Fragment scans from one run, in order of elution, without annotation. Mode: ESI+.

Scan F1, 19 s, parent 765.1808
{"productMz": [365.104,366.109,367.112,423.062,424.068,425.061], "height": [100,11,3,20,4,6]}

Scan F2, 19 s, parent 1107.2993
{"productMz": [365.104,366.108,381.081,423.064,424.065,425.059,426.066,765.179,766.178,767.178,768.185,823.127,825.128], "height": [60,10,6,100,13,33,4,35,10,12,4,2,2]}

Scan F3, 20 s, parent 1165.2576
{"productMz": [365.104,366.107,367.109,381.079,481.023,482.025,483.020,485.062,707.229,823.138,824.139,825.144,826.134,827.178], "height": [100,15,4,10,20,2,12,32,2,30,5,19,4,7]}

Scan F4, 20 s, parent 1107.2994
{"productMz": [365.105,366.107,367.112,381.078,423.063,424.063,425.061,485.061,765.180,766.182,767.178,768.184,823.143,827.176], "height": [69,11,4,4,100,11,27,4,41,10,18,3,4,3]}

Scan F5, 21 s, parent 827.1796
{"productMz": [203.050,365.104,366.108,367.112,485.064,486.068], "height": [3,100,12,3,41,6]}

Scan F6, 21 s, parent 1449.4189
{"productMz": [365.104,366.111,381.080,423.065,425.065,707.220,708.229,765.180,766.182,767.181,768.188,1107.297,1108.303,1109.293], "height": [72,6,6,17,4,12,4,100,24,37,9,33,14,17]}

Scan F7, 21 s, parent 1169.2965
{"productMz": [365.103,366.107,381.079,481.022,483.019,485.062,486.065,487.060,707.216,823.135,825.143,827.180,828.184,947.136], "height": [100,13,5,5,5,96,14,4,3,5,8,19,6,4]}

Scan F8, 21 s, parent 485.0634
{"productMz": [142.951,185.039,203.052,365.104,366.108], "height": [4,19,42,100,7]}

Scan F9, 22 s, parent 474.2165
{"productMz": [86.097,116.035,127.039,132.102,133.063,133.098,134.047], "height": [50,12,5,100,12,10,8]}

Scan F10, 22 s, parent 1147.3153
{"productMz": [365.104,366.107,367.109,381.076,707.220,708.221,709.224], "height": [100,12,3,2,27,7,2]}

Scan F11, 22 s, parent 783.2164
{"productMz": [98.983,127.041,145.050,163.059,225.015,259.079,261.036,262.038,279.046,289.086,325.112,365.104,439.036,441.115], "height": [6,3,18,17,12,3,100,7,40,3,11,12,5,3]}

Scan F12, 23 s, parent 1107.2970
{"productMz": [365.105,366.107,381.078,383.090,423.063,424.066,425.061,426.063,485.061,765.176,766.179,767.180,768.173,827.181], "height": [88,23,13,4,100,11,27,5,11,49,15,18,5,7]}

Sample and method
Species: Homo sapiens
Instrument: maXis
Material: sputum
Clinical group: cystic fibrosis
Extract: ethyl acetate and methanol
Method: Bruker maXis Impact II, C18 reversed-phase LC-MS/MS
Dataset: Longitudinal CF Sputum Samples
